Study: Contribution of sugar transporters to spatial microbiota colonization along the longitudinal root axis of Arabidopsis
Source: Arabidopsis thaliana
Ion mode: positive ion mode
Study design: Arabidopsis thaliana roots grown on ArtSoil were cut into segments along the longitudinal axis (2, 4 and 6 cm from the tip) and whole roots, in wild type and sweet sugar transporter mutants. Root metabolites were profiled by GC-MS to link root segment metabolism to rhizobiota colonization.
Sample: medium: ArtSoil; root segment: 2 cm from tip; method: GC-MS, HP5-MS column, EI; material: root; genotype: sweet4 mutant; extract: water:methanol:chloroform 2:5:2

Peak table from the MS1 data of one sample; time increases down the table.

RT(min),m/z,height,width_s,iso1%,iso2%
13.97,191.1,1.6e4,2,18,11
13.97,218.0,3.1e3,4,-,-
13.99,256.1,3.6e3,2,-,-
13.99,157.0,5.3e3,3,-,-
14.00,293.1,2.2e3,2,-,-
14.00,333.1,9.0e3,2,37,20
14.00,292.1,6.4e3,2,-,-
14.00,116.0,3.4e3,3,-,-
14.00,219.0,3.1e3,4,-,-
14.00,99.0,2.2e3,3,-,-
14.00,111.0,2.1e3,2,-,-
14.00,117.0,1.0e4,3,-,-
14.00,67.0,5.0e3,3,-,-
14.00,244.0,1.5e3,3,-,-
14.01,305.1,1.3e4,2,30,18
14.01,257.1,1.3e4,3,28,23
14.01,183.0,1.3e4,2,-,-
14.01,129.0,1.0e4,2,-,-
14.01,217.1,1.0e4,4,-,-
14.01,231.1,7.9e3,2,27,22
14.01,143.0,5.1e3,3,-,-
14.01,285.0,4.9e3,2,31,25
14.01,319.1,4.8e3,2,31,21
14.01,184.0,3.3e3,3,-,-
14.01,141.0,2.6e3,2,-,-
14.01,331.1,2.0e3,2,-,-
14.01,133.0,1.2e4,3,-,-
14.01,221.1,9.5e3,3,26,15
14.01,72.1,4.9e3,3,-,-
14.01,303.1,4.5e3,2,26,-
14.01,229.1,4.3e3,2,-,-
14.01,185.0,4.1e3,2,-,-
14.01,245.1,3.5e3,3,-,-
14.01,150.0,3.0e3,3,-,-
14.01,201.0,2.0e3,3,-,-
14.01,173.0,1.7e3,4,-,-
14.01,144.0,1.6e3,3,-,-
14.01,115.0,4.6e3,3,-,-
14.01,301.1,3.6e3,3,33,-
14.01,215.0,3.4e3,2,-,-
14.01,163.0,2.5e3,2,-,-
14.01,139.0,1.5e3,3,-,-
14.02,190.0,2.5e3,3,-,-
14.02,230.0,1.5e3,3,-,-
14.07,110.0,1.6e3,2,-,-
14.08,258.2,1.2e4,2,19,8
14.08,160.1,2.9e3,2,-,-
14.08,132.0,8.3e3,2,-,-
14.08,129.0,7.0e3,4,-,-
14.09,145.0,5.2e3,2,-,-
14.09,201.0,2.0e3,3,-,-
14.09,257.1,1.5e3,3,-,-
14.09,204.1,5.1e3,3,-,-
14.10,217.1,1.4e4,2,-,-
14.10,205.0,2.4e3,5,-,-
14.10,218.1,5.9e3,3,-,-
14.10,209.1,5.8e3,3,20,-
14.10,224.1,5.5e3,3,23,-
14.10,119.0,2.5e3,4,-,-
14.11,118.1,7.4e3,3,-,-
14.11,191.0,4.1e3,4,-,-
14.11,194.0,2.4e3,2,-,-
14.11,143.0,2.3e3,5,-,-
14.11,179.0,1.9e3,3,-,-
14.12,333.1,1.1e4,2,35,-
14.12,231.1,2.7e3,3,-,-
14.12,292.1,1.2e4,2,30,14
14.12,305.1,4.0e3,2,35,28
14.12,423.1,1.7e3,2,42,21
14.12,219.1,4.4e3,3,-,-
14.12,277.1,3.1e3,3,26,19
14.12,220.1,1.7e3,3,-,-
14.13,335.1,2.1e3,2,-,-
14.15,407.1,1.6e3,2,-,-
14.20,174.1,5.2e3,2,-,-
14.20,316.0,1.7e3,2,-,-
14.26,379.1,3.4e3,2,34,17
14.28,132.0,4.1e3,3,-,-
14.28,274.0,1.7e3,2,-,-
14.28,306.1,1.5e3,4,-,-
14.28,143.0,1.3e4,2,18,20
14.28,189.1,1.0e4,3,-,-
14.28,191.1,9.5e3,3,23,-
14.28,116.0,7.8e3,3,-,-
14.28,72.1,7.7e3,3,-,-
14.28,218.1,7.1e3,4,-,-
14.28,200.0,6.0e3,2,-,-
14.28,261.1,4.2e3,2,-,-
14.28,113.0,3.9e3,3,-,-
14.28,99.0,2.9e3,3,-,-
14.28,201.0,2.6e3,3,-,-
14.28,186.0,2.6e3,3,-,-
14.28,307.1,2.3e3,3,35,-
14.28,259.0,2.1e3,3,-,-
14.28,141.0,2.1e3,3,-,-
14.28,98.0,1.8e3,3,-,-
14.28,97.0,1.8e3,6,-,-
14.28,114.0,1.7e3,3,-,-
14.28,302.0,1.7e3,2,-,-
14.28,160.0,1.7e3,4,-,-
14.28,185.0,1.7e3,2,-,-
14.28,187.0,1.7e3,3,-,-
14.28,300.0,1.6e3,2,-,-
14.29,231.1,1.5e4,2,-,-
14.29,101.0,1.0e4,2,-,-
14.29,204.1,8.5e3,3,-,-
14.29,172.1,8.4e3,2,-,-
14.29,205.1,8.4e3,3,25,-
14.29,176.0,7.7e3,2,-,-
14.29,156.0,6.0e3,2,-,-
14.29,214.1,5.2e3,2,-,-
14.29,264.1,5.1e3,2,-,-
14.29,163.0,4.7e3,3,-,-
14.29,215.1,4.6e3,3,-,-
14.29,244.1,4.6e3,3,-,-
14.29,230.0,4.6e3,2,-,-
14.29,288.1,4.1e3,2,-,-
14.29,190.0,3.7e3,3,-,-
14.29,119.0,3.7e3,3,-,-
14.29,332.1,3.4e3,2,-,-
14.29,228.0,3.3e3,2,-,-
14.29,102.0,3.1e3,4,-,-
14.29,83.0,3.1e3,6,-,-
14.29,118.0,3.0e3,3,-,-
14.29,233.0,2.9e3,2,-,-
14.29,226.0,2.7e3,2,-,-
14.29,128.0,2.7e3,3,-,-
14.29,61.0,2.4e3,4,-,-
14.29,304.1,2.4e3,2,-,-
14.29,184.0,2.4e3,3,-,-
14.29,422.1,2.4e3,2,-,-
14.29,378.1,2.2e3,2,-,-
14.29,289.1,2.1e3,2,-,-
14.29,170.0,2.0e3,3,-,-
14.29,242.0,1.9e3,2,-,-
14.29,273.0,1.9e3,3,-,-
14.29,177.0,1.8e3,3,-,-
14.29,262.0,1.8e3,3,-,-
14.29,374.1,1.8e3,2,-,-
14.29,392.1,1.7e3,2,43,28
14.29,110.9,1.7e3,3,-,-
14.29,247.1,1.1e4,5,25,-
14.29,258.0,5.2e3,2,-,-
14.29,232.0,5.0e3,2,-,-
14.29,272.1,3.5e3,2,-,-
14.29,203.0,3.4e3,4,-,-
14.29,216.0,3.2e3,3,-,-
14.29,406.1,2.8e3,2,42,24
14.29,256.0,2.5e3,2,-,-
14.29,229.0,2.5e3,2,-,-
14.29,234.0,2.2e3,2,-,-
14.29,260.0,2.2e3,3,-,-
14.29,168.0,1.8e3,3,-,-
14.29,305.1,1.7e3,4,-,-
14.29,202.0,1.7e3,2,-,-
14.29,301.0,1.6e3,3,-,-
14.29,303.1,1.6e3,2,-,-
14.29,169.0,1.5e3,3,-,-
14.29,257.1,5.4e3,4,-,-
14.29,346.1,1.9e3,3,-,-
14.29,285.0,1.8e3,3,-,-
14.30,433.1,1.6e3,1,35,-
14.31,271.1,3.7e3,5,-,-
14.32,335.1,9.0e3,4,32,20
14.32,243.1,4.9e3,5,-,-
14.32,347.1,2.8e3,6,-,-
14.32,220.0,2.5e3,5,-,-
14.32,293.1,1.7e3,6,-,-
14.32,333.1,2.6e3,5,-,-
14.32,275.0,2.8e3,2,-,-
14.33,211.0,1.7e3,2,-,-
14.36,264.1,1.2e4,2,28,12
14.37,279.1,3.4e3,2,29,-
14.39,281.0,4.7e3,2,27,21
14.39,222.0,3.7e3,1,-,-
14.39,159.0,2.8e3,2,-,-
14.39,221.1,1.3e4,2,-,-
14.39,295.1,4.5e3,2,29,21
14.39,270.0,2.4e3,3,-,-
14.39,369.1,2.3e3,2,36,24
14.39,219.0,5.0e3,3,-,-
14.39,242.0,3.2e3,2,-,-
14.39,223.0,1.6e3,2,-,-
14.40,307.1,2.9e3,2,31,18
14.42,345.1,4.0e3,3,38,-
14.42,255.0,1.8e3,2,-,-
14.44,213.0,1.0e4,2,21,-
14.44,227.1,2.7e3,2,-,-
14.44,156.0,2.4e3,3,-,-
14.44,202.0,1.7e3,2,-,-
14.46,241.1,1.6e3,2,-,-
14.48,179.0,6.0e3,2,-,-
14.50,176.0,1.8e3,3,-,-
14.50,245.1,8.2e3,2,-,-
14.50,288.1,2.3e3,3,-,-
14.51,246.1,3.6e3,2,-,-
14.51,247.0,2.0e3,3,-,-
14.51,231.1,3.3e3,4,-,-
14.51,258.0,2.1e3,2,-,-
14.53,242.0,1.8e3,3,-,-
